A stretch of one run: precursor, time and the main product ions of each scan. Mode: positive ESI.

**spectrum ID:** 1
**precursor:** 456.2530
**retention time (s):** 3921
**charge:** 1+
117.8798 , 3 / 181.0608 , 100 / 234.1592 , 3 / 259.1689 , 40 / 276.1957 , 3 / 277.1801 , 11 /
280.9135 , 3 / 296.3060 , 3 / 402.4443 , 3 / 456.2482 , 11

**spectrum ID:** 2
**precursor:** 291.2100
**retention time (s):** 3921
130.8492 , 4 / 136.0402 , 10 / 246.1861 , 42 / 256.1703 , 27 / 274.1797 , 100 / 291.2060 , 28

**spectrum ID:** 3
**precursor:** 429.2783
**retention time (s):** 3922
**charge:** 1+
175.0868 , 100 / 177.0655 , 7 / 203.0818 , 15 / 204.0897 , 15 / 205.0983 , 4 / 215.0821 , 4 /
228.0901 , 9 / 231.0766 , 52 / 411.2647 , 15 / 429.2757 , 65

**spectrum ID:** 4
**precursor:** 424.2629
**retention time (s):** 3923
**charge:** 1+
56.6638 , 5 / 71.4697 , 5 / 77.6026 , 5 / 103.4922 , 6 / 135.6593 , 5 / 177.0665 , 45 /
364.6426 , 7 / 392.2330 , 100 / 424.2599 , 85

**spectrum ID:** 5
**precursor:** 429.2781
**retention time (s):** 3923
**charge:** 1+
161.0712 , 4 / 173.0715 , 3 / 175.0867 , 100 / 177.0658 , 8 / 203.0814 , 14 / 204.0895 , 18 /
228.0893 , 9 / 231.0764 , 49 / 411.2639 , 16 / 429.2755 , 72

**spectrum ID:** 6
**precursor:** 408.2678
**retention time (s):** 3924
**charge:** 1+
161.0713 , 11 / 175.0872 , 2 / 252.1121 , 6 / 256.3103 , 2 / 265.2970 , 2 / 376.2386 , 8 /
380.0972 , 2 / 390.2558 , 11 / 393.2392 , 2 / 408.2652 , 100

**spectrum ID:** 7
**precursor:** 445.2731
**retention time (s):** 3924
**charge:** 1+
91.0578 , 11 / 175.0869 , 100 / 224.2015 , 32 / 231.0765 , 33 / 232.0842 , 21 / 233.0924 , 82 /
359.0288 , 10 / 377.1878 , 10 / 395.1964 , 27 / 445.2733 , 38

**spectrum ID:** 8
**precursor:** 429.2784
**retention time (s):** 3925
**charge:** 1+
175.0867 , 100 / 177.0659 , 7 / 203.0814 , 15 / 204.0894 , 18 / 205.0978 , 4 / 215.0823 , 4 /
228.0890 , 8 / 231.0765 , 57 / 411.2657 , 17 / 429.2755 , 75

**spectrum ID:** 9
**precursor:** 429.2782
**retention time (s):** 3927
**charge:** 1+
175.0867 , 100 / 177.0660 , 8 / 203.0815 , 14 / 204.0896 , 17 / 205.0979 , 4 / 228.0890 , 8 /
231.0764 , 49 / 397.2474 , 4 / 411.2651 , 14 / 429.2752 , 70

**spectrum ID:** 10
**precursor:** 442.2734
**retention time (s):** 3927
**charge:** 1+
107.0133 , 2 / 135.0556 , 8 / 167.0814 , 4 / 250.2173 , 7 / 259.1678 , 2 / 323.2122 , 2 /
365.2235 , 8 / 393.2181 , 12 / 410.2430 , 2 / 425.2437 , 100

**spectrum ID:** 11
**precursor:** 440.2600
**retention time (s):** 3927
272.7132 , 2 / 273.1971 , 12 / 373.2137 , 16 / 380.2332 , 21 / 390.2159 , 8 / 408.2272 , 34 /
422.2437 , 11 / 440.2545 , 100

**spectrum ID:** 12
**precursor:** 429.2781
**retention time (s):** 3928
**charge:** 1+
175.0867 , 100 / 177.0661 , 7 / 203.0817 , 14 / 204.0894 , 20 / 205.0975 , 4 / 215.0820 , 5 /
228.0893 , 10 / 231.0764 , 57 / 411.2648 , 16 / 429.2753 , 79

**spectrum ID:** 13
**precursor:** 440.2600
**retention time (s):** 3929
213.1501 , 3 / 240.9418 , 3 / 273.1963 , 15 / 373.2116 , 18 / 380.2346 , 22 / 390.2170 , 4 /
391.2027 , 4 / 408.2261 , 45 / 422.2435 , 16 / 440.2547 , 100

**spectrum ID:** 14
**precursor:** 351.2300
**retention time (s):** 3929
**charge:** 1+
203.1077 , 3 / 231.1748 , 4 / 259.1691 , 100 / 276.1956 , 13 / 277.1803 , 20 / 291.1955 , 7

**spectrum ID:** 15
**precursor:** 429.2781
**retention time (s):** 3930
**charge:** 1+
173.0709 , 3 / 175.0867 , 100 / 177.0662 , 7 / 203.0816 , 16 / 204.0896 , 18 / 205.0978 , 4 /
228.0899 , 8 / 231.0765 , 53 / 411.2644 , 14 / 429.2755 , 71

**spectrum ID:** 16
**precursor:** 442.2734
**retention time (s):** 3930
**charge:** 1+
135.0558 , 5 / 167.0819 , 5 / 231.1764 , 1 / 250.2164 , 8 / 323.2126 , 3 / 365.2225 , 9 /
393.2176 , 10 / 410.2434 , 1 / 425.2437 , 100 / 442.2692 , 1

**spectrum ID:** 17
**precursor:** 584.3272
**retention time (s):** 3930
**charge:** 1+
109.0299 , 2 / 399.8257 , 3 / 482.2955 , 4 / 492.2733 , 6 / 507.2998 , 3 / 524.3018 , 78 /
534.2842 , 4 / 552.2979 , 11 / 566.3069 , 4 / 584.3233 , 100

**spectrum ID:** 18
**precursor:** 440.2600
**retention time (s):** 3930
102.0660 , 11 / 105.0329 , 11 / 273.1966 , 27 / 291.9260 , 13 / 373.2142 , 20 / 380.2332 , 89 /
408.2259 , 100 / 422.2450 , 52

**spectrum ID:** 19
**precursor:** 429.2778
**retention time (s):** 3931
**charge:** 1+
175.0867 , 100 / 177.0659 , 7 / 203.0815 , 17 / 204.0896 , 19 / 205.0970 , 5 / 215.0815 , 4 /
228.0892 , 8 / 231.0764 , 53 / 411.2646 , 13 / 429.2752 , 69

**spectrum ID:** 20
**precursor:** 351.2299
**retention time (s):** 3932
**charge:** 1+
175.1127 , 2 / 203.1069 , 2 / 203.1803 , 2 / 217.1586 , 3 / 231.1751 , 8 / 259.1695 , 100 /
276.1971 , 12 / 277.1804 , 20 / 291.1952 , 6 / 333.2545 , 2

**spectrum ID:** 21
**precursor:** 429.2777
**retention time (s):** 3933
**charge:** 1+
175.0868 , 100 / 177.0660 , 6 / 203.0816 , 16 / 204.0895 , 19 / 205.0974 , 5 / 215.0811 , 4 /
228.0894 , 8 / 231.0766 , 55 / 411.2649 , 14 / 429.2756 , 71

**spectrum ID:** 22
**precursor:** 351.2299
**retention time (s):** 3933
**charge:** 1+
163.1122 , 2 / 203.1083 , 2 / 217.1599 , 2 / 231.1756 , 7 / 259.1693 , 100 / 276.1954 , 15 /
277.1802 , 24 / 291.1950 , 5 / 304.2292 , 2 / 333.2570 , 2

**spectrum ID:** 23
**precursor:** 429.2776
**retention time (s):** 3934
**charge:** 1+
175.0867 , 100 / 177.0657 , 7 / 202.0737 , 3 / 203.0816 , 14 / 204.0895 , 19 / 228.0893 , 8 /
231.0765 , 54 / 397.2501 , 3 / 411.2644 , 12 / 429.2753 , 70

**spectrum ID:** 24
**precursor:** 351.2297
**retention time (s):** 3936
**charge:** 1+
175.1122 , 2 / 203.1071 , 2 / 217.1569 , 2 / 231.1740 , 8 / 259.1694 , 100 / 276.1955 , 14 /
277.1796 , 18 / 291.1963 , 7 / 302.1768 , 2 / 333.2530 , 2

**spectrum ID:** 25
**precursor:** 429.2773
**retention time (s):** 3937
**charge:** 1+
173.0710 , 3 / 175.0867 , 100 / 177.0660 , 6 / 203.0816 , 14 / 204.0895 , 18 / 205.0976 , 4 /
228.0894 , 9 / 231.0765 , 58 / 411.2650 , 13 / 429.2753 , 72

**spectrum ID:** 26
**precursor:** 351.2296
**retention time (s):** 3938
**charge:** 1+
81.0709 , 2 / 163.1118 , 3 / 189.0913 , 2 / 231.1745 , 10 / 259.1693 , 100 / 276.1964 , 16 /
277.1798 , 19 / 291.1959 , 7 / 333.2540 , 3 / 334.2011 , 2

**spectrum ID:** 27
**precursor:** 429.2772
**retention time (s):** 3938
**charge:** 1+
175.0867 , 100 / 177.0659 , 5 / 203.0816 , 17 / 204.0895 , 20 / 205.0975 , 4 / 215.0815 , 4 /
228.0895 , 8 / 231.0765 , 54 / 411.2650 , 12 / 429.2754 , 71

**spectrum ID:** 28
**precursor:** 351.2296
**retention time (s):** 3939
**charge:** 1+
163.1123 , 2 / 179.8527 , 2 / 203.1068 , 3 / 231.1750 , 8 / 259.1693 , 100 / 276.1954 , 16 /
277.1803 , 21 / 291.1958 , 7 / 333.2535 , 5 / 334.2022 , 2

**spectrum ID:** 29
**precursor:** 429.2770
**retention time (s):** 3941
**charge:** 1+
171.0554 , 4 / 175.0867 , 100 / 177.0657 , 5 / 203.0815 , 16 / 204.0896 , 19 / 205.0970 , 5 /
228.0893 , 7 / 231.0765 , 55 / 411.2650 , 13 / 429.2752 , 66

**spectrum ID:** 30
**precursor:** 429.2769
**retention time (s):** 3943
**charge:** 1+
175.0867 , 100 / 177.0660 , 4 / 203.0815 , 16 / 204.0894 , 19 / 205.0978 , 4 / 215.0812 , 4 /
228.0894 , 7 / 231.0764 , 53 / 411.2648 , 12 / 429.2752 , 66

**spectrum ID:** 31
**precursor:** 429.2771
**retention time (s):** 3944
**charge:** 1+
173.0710 , 4 / 175.0867 , 100 / 177.0660 , 5 / 203.0816 , 15 / 204.0895 , 19 / 205.0975 , 4 /
228.0896 , 8 / 231.0764 , 55 / 411.2645 , 11 / 429.2751 , 66

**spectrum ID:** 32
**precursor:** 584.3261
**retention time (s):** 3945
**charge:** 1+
67.8843 , 2 / 147.8351 , 3 / 227.0003 , 3 / 482.2904 , 6 / 524.3024 , 88 / 552.2925 , 10 /
584.3213 , 100

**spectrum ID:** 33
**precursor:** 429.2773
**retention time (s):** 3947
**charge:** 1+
173.0713 , 3 / 175.0867 , 100 / 177.0658 , 4 / 203.0817 , 15 / 204.0895 , 18 / 205.0977 , 4 /
228.0896 , 7 / 231.0765 , 56 / 411.2645 , 11 / 429.2753 , 68

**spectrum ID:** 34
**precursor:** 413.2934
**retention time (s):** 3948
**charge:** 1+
71.9709 , 1 / 132.0447 , 2 / 149.0711 , 36 / 175.0750 , 1 / 193.2301 , 1 / 202.0972 , 10 /
222.9087 , 1 / 396.2647 , 2 / 407.9981 , 1 / 413.2924 , 100

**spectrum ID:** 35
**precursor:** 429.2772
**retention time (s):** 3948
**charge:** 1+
173.0712 , 4 / 175.0867 , 100 / 177.0662 , 4 / 203.0816 , 15 / 204.0895 , 17 / 205.0975 , 4 /
228.0894 , 7 / 231.0764 , 54 / 411.2647 , 12 / 429.2751 , 67

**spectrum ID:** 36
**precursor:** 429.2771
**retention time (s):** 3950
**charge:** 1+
175.0867 , 100 / 177.0656 , 4 / 203.0816 , 14 / 204.0895 , 18 / 215.0818 , 4 / 228.0892 , 7 /
231.0764 , 55 / 397.2487 , 3 / 411.2648 , 11 / 429.2752 , 67

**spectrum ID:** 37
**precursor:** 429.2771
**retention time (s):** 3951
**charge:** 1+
175.0867 , 100 / 177.0661 , 4 / 203.0816 , 15 / 204.0895 , 18 / 205.0977 , 4 / 215.0812 , 5 /
228.0891 , 6 / 231.0764 , 53 / 411.2646 , 11 / 429.2753 , 72

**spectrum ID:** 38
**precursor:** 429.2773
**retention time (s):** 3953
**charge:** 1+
175.0867 , 100 / 177.0660 , 4 / 203.0816 , 14 / 204.0895 , 18 / 205.0971 , 4 / 215.0817 , 4 /
228.0891 , 7 / 231.0765 , 50 / 411.2646 , 12 / 429.2753 , 70

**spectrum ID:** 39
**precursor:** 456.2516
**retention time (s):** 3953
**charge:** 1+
59.0066 , 1 / 78.0698 , 2 / 93.0454 , 3 / 181.0609 , 100 / 259.1691 , 42 / 276.1962 , 4 /
277.1797 , 11 / 438.2395 , 2 / 439.2216 , 6 / 456.2485 , 13

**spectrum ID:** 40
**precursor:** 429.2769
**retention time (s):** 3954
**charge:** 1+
161.0710 , 4 / 175.0867 , 100 / 177.0659 , 4 / 203.0816 , 13 / 204.0894 , 15 / 215.0818 , 5 /
228.0894 , 6 / 231.0765 , 44 / 411.2649 , 10 / 429.2753 , 69

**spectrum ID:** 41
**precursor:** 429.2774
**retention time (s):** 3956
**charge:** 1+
161.0712 , 4 / 175.0867 , 100 / 203.0817 , 13 / 204.0894 , 16 / 205.0971 , 4 / 215.0813 , 5 /
228.0894 , 6 / 231.0764 , 47 / 411.2647 , 10 / 429.2753 , 69

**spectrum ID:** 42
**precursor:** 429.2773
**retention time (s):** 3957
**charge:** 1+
161.0706 , 4 / 175.0867 , 100 / 203.0816 , 13 / 204.0894 , 15 / 205.0973 , 4 / 215.0816 , 5 /
228.0891 , 6 / 231.0764 , 45 / 411.2643 , 10 / 429.2751 , 70

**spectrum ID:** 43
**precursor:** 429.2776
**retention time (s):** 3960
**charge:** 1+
161.0709 , 5 / 175.0867 , 100 / 203.0815 , 11 / 204.0894 , 15 / 215.0815 , 6 / 228.0895 , 5 /
231.0764 , 39 / 397.2490 , 3 / 411.2646 , 9 / 429.2753 , 68

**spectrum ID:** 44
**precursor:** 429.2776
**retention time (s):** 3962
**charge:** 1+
161.0710 , 6 / 175.0867 , 100 / 177.0657 , 3 / 203.0816 , 11 / 204.0895 , 12 / 215.0814 , 5 /
228.0893 , 5 / 231.0764 , 38 / 411.2646 , 9 / 429.2754 , 64

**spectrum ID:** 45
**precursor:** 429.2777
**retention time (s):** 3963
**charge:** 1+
161.0710 , 5 / 175.0867 , 100 / 203.0817 , 11 / 204.0894 , 12 / 215.0813 , 6 / 228.0897 , 4 /
231.0766 , 35 / 397.2479 , 3 / 411.2644 , 8 / 429.2755 , 64

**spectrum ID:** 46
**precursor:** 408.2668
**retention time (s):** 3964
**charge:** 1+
161.0709 , 20 / 175.0868 , 2 / 252.1133 , 3 / 268.1072 , 1 / 351.1921 , 1 / 376.2385 , 27 /
390.2543 , 5 / 391.2359 , 3 / 393.2410 , 5 / 408.2646 , 100

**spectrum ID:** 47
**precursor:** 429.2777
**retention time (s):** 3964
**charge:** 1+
161.0712 , 6 / 175.0867 , 100 / 177.0663 , 3 / 203.0816 , 10 / 204.0895 , 11 / 215.0815 , 6 /
228.0893 , 5 / 231.0765 , 34 / 411.2647 , 7 / 429.2753 , 64

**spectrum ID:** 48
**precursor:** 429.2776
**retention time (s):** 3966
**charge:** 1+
161.0709 , 6 / 175.0867 , 100 / 203.0815 , 9 / 204.0895 , 10 / 215.0816 , 6 / 228.0894 , 4 /
231.0765 , 31 / 397.2491 , 3 / 411.2649 , 6 / 429.2754 , 65

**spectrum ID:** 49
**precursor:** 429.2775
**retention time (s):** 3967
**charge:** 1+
161.0711 , 5 / 175.0867 , 100 / 203.0816 , 10 / 204.0895 , 9 / 215.0813 , 6 / 228.0892 , 3 /
231.0764 , 28 / 397.2489 , 3 / 411.2643 , 5 / 429.2753 , 66

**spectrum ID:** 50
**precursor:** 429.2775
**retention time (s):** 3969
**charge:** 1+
161.0710 , 6 / 175.0867 , 100 / 203.0815 , 8 / 204.0894 , 9 / 215.0818 , 6 / 228.0889 , 4 /
231.0765 , 25 / 397.2490 , 3 / 411.2647 , 5 / 429.2753 , 69

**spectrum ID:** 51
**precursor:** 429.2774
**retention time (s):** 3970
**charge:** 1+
161.0710 , 5 / 175.0867 , 100 / 203.0815 , 7 / 204.0895 , 8 / 215.0814 , 7 / 228.0890 , 4 /
231.0766 , 24 / 397.2490 , 4 / 411.2649 , 5 / 429.2754 , 64

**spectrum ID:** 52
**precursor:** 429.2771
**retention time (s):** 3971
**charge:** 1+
161.0710 , 6 / 175.0867 , 100 / 203.0818 , 7 / 204.0896 , 8 / 215.0815 , 8 / 228.0894 , 3 /
231.0766 , 23 / 397.2484 , 3 / 411.2638 , 5 / 429.2754 , 66

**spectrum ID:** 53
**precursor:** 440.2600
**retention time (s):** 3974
162.0792 , 7 / 177.0659 , 8 / 350.1873 , 4 / 364.2012 , 3 / 392.2334 , 7 / 406.2489 , 11 /
407.2570 , 100 / 422.2455 , 13 / 423.2491 , 5 / 440.2538 , 12

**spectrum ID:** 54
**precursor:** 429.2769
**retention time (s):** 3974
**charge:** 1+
161.0710 , 5 / 175.0867 , 100 / 203.0817 , 7 / 204.0894 , 7 / 215.0815 , 7 / 228.0892 , 3 /
231.0765 , 23 / 397.2484 , 3 / 411.2648 , 5 / 429.2752 , 65

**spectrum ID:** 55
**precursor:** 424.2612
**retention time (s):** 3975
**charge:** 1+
162.0788 , 33 / 177.0661 , 55 / 205.0609 , 17 / 350.1856 , 24 / 391.2611 , 24 / 392.2327 , 65 /
396.2648 , 22 / 406.2493 , 58 / 407.2552 , 38 / 424.2590 , 100

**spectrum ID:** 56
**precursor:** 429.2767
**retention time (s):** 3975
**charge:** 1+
161.0711 , 5 / 175.0867 , 100 / 203.0818 , 6 / 204.0896 , 7 / 215.0815 , 7 / 228.0895 , 3 /
231.0765 , 21 / 397.2486 , 4 / 411.2653 , 4 / 429.2754 , 69

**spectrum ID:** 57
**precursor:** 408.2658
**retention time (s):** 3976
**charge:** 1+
161.0711 , 26 / 175.0874 , 2 / 252.1130 , 1 / 319.1665 , 2 / 351.1941 , 1 / 376.2385 , 41 /
390.2541 , 3 / 391.2375 , 4 / 393.2409 , 6 / 408.2648 , 100

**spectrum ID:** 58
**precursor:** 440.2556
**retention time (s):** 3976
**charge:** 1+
162.0788 , 7 / 177.0664 , 8 / 350.1877 , 4 / 392.2335 , 6 / 393.2417 , 5 / 406.2489 , 14 /
407.2571 , 100 / 422.2437 , 11 / 423.2498 , 4 / 440.2536 , 11

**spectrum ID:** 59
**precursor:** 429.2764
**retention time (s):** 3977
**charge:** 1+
161.0710 , 5 / 175.0867 , 100 / 203.0817 , 6 / 204.0894 , 7 / 215.0815 , 6 / 228.0890 , 3 /
231.0764 , 19 / 397.2491 , 3 / 411.2636 , 4 / 429.2751 , 66

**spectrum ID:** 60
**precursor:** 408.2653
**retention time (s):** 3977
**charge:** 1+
161.0711 , 27 / 175.0865 , 2 / 268.1079 , 2 / 319.1695 , 2 / 351.1939 , 1 / 376.2383 , 40 /
390.2526 , 2 / 391.2377 , 4 / 393.2409 , 6 / 408.2646 , 100

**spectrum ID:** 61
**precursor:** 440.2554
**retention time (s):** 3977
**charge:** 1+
162.0788 , 7 / 175.0870 , 4 / 177.0659 , 9 / 392.2335 , 6 / 406.2496 , 13 / 407.2569 , 100 /
408.2244 , 5 / 422.2430 , 12 / 423.2538 , 5 / 440.2535 , 9

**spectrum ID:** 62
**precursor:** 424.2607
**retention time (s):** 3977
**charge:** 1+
162.0790 , 35 / 177.0660 , 48 / 205.0610 , 22 / 350.1860 , 37 / 391.2624 , 29 / 392.2328 , 62 /
396.2630 , 19 / 406.2485 , 54 / 407.2614 , 41 / 424.2592 , 100

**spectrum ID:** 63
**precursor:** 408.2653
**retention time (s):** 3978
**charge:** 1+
161.0711 , 28 / 175.0864 , 2 / 268.1081 , 2 / 319.1680 , 1 / 376.2383 , 42 / 380.2692 , 1 /
390.2544 , 2 / 391.2377 , 4 / 393.2409 , 7 / 408.2647 , 100

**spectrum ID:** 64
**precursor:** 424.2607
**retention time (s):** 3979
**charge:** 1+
162.0790 , 35 / 177.0661 , 48 / 205.0606 , 25 / 350.1859 , 35 / 391.2630 , 25 / 392.2326 , 60 /
396.2647 , 22 / 406.2496 , 60 / 407.2614 , 41 / 424.2598 , 100

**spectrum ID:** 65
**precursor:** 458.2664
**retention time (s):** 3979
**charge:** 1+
162.0794 , 12 / 178.0741 , 10 / 232.1700 , 7 / 350.1859 , 10 / 366.1816 , 12 / 392.2708 , 100 /
407.2563 , 10 / 408.2299 , 8 / 423.2535 , 16 / 425.2670 , 16

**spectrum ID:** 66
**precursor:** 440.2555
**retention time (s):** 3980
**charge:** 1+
162.0788 , 5 / 177.0660 , 9 / 350.1850 , 4 / 392.2316 , 6 / 406.2493 , 12 / 407.2570 , 100 /
408.2242 , 4 / 422.2433 , 12 / 423.2533 , 5 / 440.2520 , 8

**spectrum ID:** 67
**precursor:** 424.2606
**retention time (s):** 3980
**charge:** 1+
162.0789 , 38 / 177.0660 , 54 / 205.0610 , 28 / 350.1863 , 39 / 391.2624 , 31 / 392.2332 , 58 /
396.2640 , 23 / 406.2492 , 65 / 407.2613 , 41 / 424.2595 , 100

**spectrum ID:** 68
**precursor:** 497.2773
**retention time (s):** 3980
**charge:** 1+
161.0708 , 16 / 162.0790 , 13 / 175.0869 , 8 / 176.0582 , 7 / 177.0660 , 100 / 191.0818 , 7 /
376.2386 , 19 / 380.2677 , 12 / 392.2322 , 7 / 408.2649 , 95

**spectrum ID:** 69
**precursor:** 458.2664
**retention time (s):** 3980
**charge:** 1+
162.0791 , 15 / 177.0656 , 10 / 178.0741 , 11 / 350.1858 , 12 / 366.1804 , 10 / 392.2708 , 100 /
407.2561 , 13 / 408.2281 , 8 / 423.2556 , 14 / 425.2673 , 16

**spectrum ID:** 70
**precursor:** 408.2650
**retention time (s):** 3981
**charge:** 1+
161.0710 , 31 / 175.0870 , 2 / 252.1117 , 1 / 268.1085 , 2 / 319.1678 , 1 / 351.1940 , 2 /
376.2383 , 43 / 391.2377 , 4 / 393.2405 , 6 / 408.2646 , 100

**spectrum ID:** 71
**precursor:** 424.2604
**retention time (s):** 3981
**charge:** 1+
162.0789 , 42 / 177.0659 , 46 / 205.0610 , 27 / 350.1862 , 37 / 391.2612 , 27 / 392.2328 , 59 /
396.2641 , 21 / 406.2487 , 56 / 407.2607 , 45 / 424.2595 , 100

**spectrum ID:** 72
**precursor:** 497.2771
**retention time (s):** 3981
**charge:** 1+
161.0709 , 16 / 162.0791 , 12 / 175.0869 , 8 / 176.0585 , 8 / 177.0659 , 88 / 191.0819 , 9 /
376.2384 , 17 / 380.2719 , 13 / 384.1929 , 6 / 408.2650 , 100

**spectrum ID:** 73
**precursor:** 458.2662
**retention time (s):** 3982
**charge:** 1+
162.0793 , 11 / 177.0666 , 7 / 178.0736 , 9 / 191.0819 , 8 / 350.1857 , 12 / 366.1815 , 11 /
392.2706 , 100 / 407.2580 , 15 / 423.2526 , 14 / 425.2701 , 15

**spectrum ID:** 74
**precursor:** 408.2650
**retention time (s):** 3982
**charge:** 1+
161.0710 , 30 / 175.0865 , 3 / 268.1082 , 2 / 319.1676 , 2 / 376.2382 , 41 / 380.2697 , 1 /
390.2571 , 2 / 391.2387 , 4 / 393.2411 , 6 / 408.2646 , 100

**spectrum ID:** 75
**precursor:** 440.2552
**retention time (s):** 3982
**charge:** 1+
162.0784 , 4 / 177.0660 , 10 / 350.1851 , 4 / 366.1814 , 4 / 392.2337 , 6 / 406.2491 , 12 /
407.2569 , 100 / 422.2443 , 10 / 423.2520 , 4 / 440.2528 , 6

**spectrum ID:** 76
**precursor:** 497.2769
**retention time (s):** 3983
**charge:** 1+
161.0708 , 19 / 162.0792 , 14 / 175.0867 , 11 / 176.0584 , 8 / 177.0660 , 100 / 376.2388 , 20 /
380.2693 , 12 / 384.1922 , 7 / 407.2580 , 7 / 408.2649 , 89

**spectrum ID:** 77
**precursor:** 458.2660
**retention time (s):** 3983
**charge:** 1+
162.0788 , 13 / 178.0736 , 9 / 179.0812 , 7 / 191.0825 , 8 / 350.1855 , 11 / 366.1808 , 11 /
392.2708 , 100 / 407.2574 , 11 / 423.2525 , 9 / 425.2675 , 12

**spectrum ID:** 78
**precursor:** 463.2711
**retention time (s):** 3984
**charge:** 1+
161.0709 , 18 / 162.0789 , 80 / 175.0867 , 17 / 217.1342 , 17 / 268.1078 , 13 / 350.1862 , 67 /
364.2017 , 16 / 392.2324 , 41 / 407.2569 , 100 / 408.2642 , 16

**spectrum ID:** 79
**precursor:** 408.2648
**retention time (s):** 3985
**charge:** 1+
161.0710 , 31 / 175.0867 , 2 / 268.1081 , 3 / 349.2278 , 1 / 376.2383 , 42 / 380.2715 , 2 /
390.2527 , 1 / 391.2383 , 4 / 393.2406 , 7 / 408.2646 , 100

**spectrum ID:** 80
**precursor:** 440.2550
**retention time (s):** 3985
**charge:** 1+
162.0790 , 5 / 177.0661 , 10 / 350.1860 , 3 / 366.1801 , 3 / 392.2325 , 6 / 406.2497 , 13 /
407.2569 , 100 / 422.2442 , 11 / 423.2534 , 4 / 440.2547 , 6

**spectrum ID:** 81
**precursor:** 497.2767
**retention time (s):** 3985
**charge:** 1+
161.0708 , 20 / 162.0790 , 14 / 175.0869 , 10 / 176.0583 , 10 / 177.0660 , 98 / 191.0814 , 9 /
376.2382 , 20 / 380.2697 , 16 / 392.2287 , 8 / 408.2656 , 100

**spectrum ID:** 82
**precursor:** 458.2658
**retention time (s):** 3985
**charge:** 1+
162.0788 , 14 / 177.0661 , 9 / 178.0740 , 12 / 191.0816 , 9 / 350.1873 , 12 / 366.1814 , 10 /
392.2709 , 100 / 407.2564 , 15 / 423.2531 , 15 / 425.2682 , 15

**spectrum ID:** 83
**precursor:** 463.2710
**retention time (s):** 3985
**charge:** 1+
161.0712 , 21 / 162.0789 , 77 / 175.0870 , 19 / 268.1089 , 15 / 323.1648 , 15 / 350.1863 , 61 /
364.2006 , 15 / 376.2377 , 17 / 392.2333 , 38 / 407.2570 , 100

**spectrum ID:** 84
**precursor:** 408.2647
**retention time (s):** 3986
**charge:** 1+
161.0711 , 30 / 175.0866 , 2 / 268.1086 , 2 / 319.1674 , 2 / 351.1940 , 2 / 376.2383 , 40 /
380.2707 , 1 / 391.2388 , 4 / 393.2408 , 7 / 408.2647 , 100

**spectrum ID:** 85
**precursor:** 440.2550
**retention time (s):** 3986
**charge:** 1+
162.0791 , 4 / 175.0870 , 3 / 177.0660 , 9 / 366.1815 , 3 / 392.2339 , 6 / 406.2494 , 12 /
407.2570 , 100 / 422.2441 , 10 / 423.2559 , 4 / 440.2556 , 6

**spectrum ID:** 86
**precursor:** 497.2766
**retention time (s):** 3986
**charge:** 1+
161.0711 , 18 / 162.0789 , 13 / 175.0867 , 10 / 176.0582 , 8 / 177.0660 , 100 / 191.0817 , 7 /
376.2380 , 19 / 380.2702 , 12 / 384.1920 , 6 / 408.2654 , 91

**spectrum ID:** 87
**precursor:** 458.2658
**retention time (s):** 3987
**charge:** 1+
162.0789 , 13 / 177.0658 , 9 / 178.0740 , 14 / 350.1862 , 12 / 366.1815 , 10 / 392.2707 , 100 /
407.2575 , 16 / 408.2218 , 8 / 423.2530 , 17 / 425.2687 , 12

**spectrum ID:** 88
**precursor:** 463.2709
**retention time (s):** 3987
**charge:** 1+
161.0713 , 22 / 162.0788 , 80 / 175.0868 , 21 / 217.1336 , 20 / 323.1624 , 15 / 350.1861 , 67 /
364.2022 , 20 / 392.2335 , 42 / 407.2569 , 100 / 408.2650 , 18

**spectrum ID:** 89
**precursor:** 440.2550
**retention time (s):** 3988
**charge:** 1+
162.0790 , 4 / 175.0866 , 4 / 177.0660 , 10 / 366.1811 , 4 / 392.2329 , 8 / 406.2493 , 12 /
407.2569 , 100 / 422.2436 , 12 / 423.2563 , 4 / 440.2541 , 6

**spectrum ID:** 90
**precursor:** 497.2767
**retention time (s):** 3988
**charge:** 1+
161.0712 , 23 / 162.0789 , 13 / 175.0869 , 9 / 176.0581 , 9 / 177.0660 , 100 / 191.0812 , 9 /
376.2387 , 20 / 380.2708 , 14 / 408.2655 , 99 / 424.2589 , 6

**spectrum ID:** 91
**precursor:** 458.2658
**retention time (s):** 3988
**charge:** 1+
162.0791 , 11 / 177.0661 , 8 / 178.0738 , 11 / 191.0818 , 9 / 350.1864 , 11 / 366.1810 , 11 /
392.2710 , 100 / 407.2576 , 14 / 423.2519 , 16 / 425.2678 , 11

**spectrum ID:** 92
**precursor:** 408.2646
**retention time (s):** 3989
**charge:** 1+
161.0710 , 34 / 175.0872 , 2 / 268.1080 , 2 / 319.1675 , 1 / 351.1937 , 1 / 376.2383 , 42 /
380.2702 , 2 / 391.2378 , 4 / 393.2408 , 7 / 408.2646 , 100

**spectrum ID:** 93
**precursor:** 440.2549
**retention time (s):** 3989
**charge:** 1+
162.0788 , 4 / 177.0660 , 10 / 366.1808 , 4 / 376.2375 , 4 / 392.2327 , 6 / 406.2494 , 13 /
407.2568 , 100 / 422.2440 , 11 / 423.2539 , 4 / 440.2538 , 6

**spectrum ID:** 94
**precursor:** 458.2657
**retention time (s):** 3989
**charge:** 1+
162.0788 , 12 / 177.0660 , 8 / 178.0739 , 12 / 191.0812 , 8 / 350.1862 , 11 / 366.1806 , 13 /
392.2709 , 100 / 407.2576 , 14 / 423.2522 , 14 / 425.2672 , 12

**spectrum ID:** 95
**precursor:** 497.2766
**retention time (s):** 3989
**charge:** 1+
161.0710 , 25 / 162.0787 , 12 / 175.0865 , 12 / 176.0580 , 9 / 177.0660 , 100 / 191.0815 , 7 /
376.2380 , 19 / 380.2694 , 13 / 384.1926 , 6 / 408.2652 , 92

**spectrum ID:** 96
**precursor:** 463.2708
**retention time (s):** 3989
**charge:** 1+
161.0710 , 19 / 162.0788 , 74 / 175.0866 , 15 / 217.1337 , 20 / 323.1635 , 14 / 350.1863 , 67 /
364.2019 , 17 / 392.2328 , 37 / 407.2568 , 100 / 408.2645 , 14

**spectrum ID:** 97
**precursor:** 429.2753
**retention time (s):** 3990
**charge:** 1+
161.0710 , 6 / 175.0867 , 100 / 203.0816 , 4 / 204.0896 , 5 / 215.0815 , 7 / 228.0891 , 2 /
231.0764 , 14 / 397.2492 , 3 / 411.2646 , 3 / 429.2754 , 69

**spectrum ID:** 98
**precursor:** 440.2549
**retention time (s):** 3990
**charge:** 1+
162.0789 , 3 / 177.0660 , 10 / 350.1852 , 3 / 376.2376 , 5 / 392.2323 , 7 / 406.2494 , 13 /
407.2568 , 100 / 422.2445 , 11 / 423.2540 , 5 / 440.2535 , 6

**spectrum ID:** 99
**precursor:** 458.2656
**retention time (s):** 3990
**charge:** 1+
162.0789 , 13 / 177.0659 , 8 / 178.0738 , 11 / 191.0812 , 8 / 350.1859 , 10 / 366.1811 , 11 /
392.2705 , 100 / 407.2571 , 15 / 423.2527 , 15 / 425.2674 , 11

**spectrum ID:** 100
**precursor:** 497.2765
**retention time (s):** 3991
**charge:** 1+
161.0712 , 20 / 162.0788 , 12 / 175.0867 , 11 / 176.0580 , 8 / 177.0660 , 100 / 191.0813 , 7 /
376.2386 , 17 / 380.2701 , 13 / 407.2581 , 7 / 408.2653 , 95

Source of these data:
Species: Streptomyces coelicolor
Acquired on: Diones UltiMate 3000
Preparation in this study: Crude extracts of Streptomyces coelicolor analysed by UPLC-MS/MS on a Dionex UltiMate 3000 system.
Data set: Streptomyces data August 2019
Keywords: Streptomyces
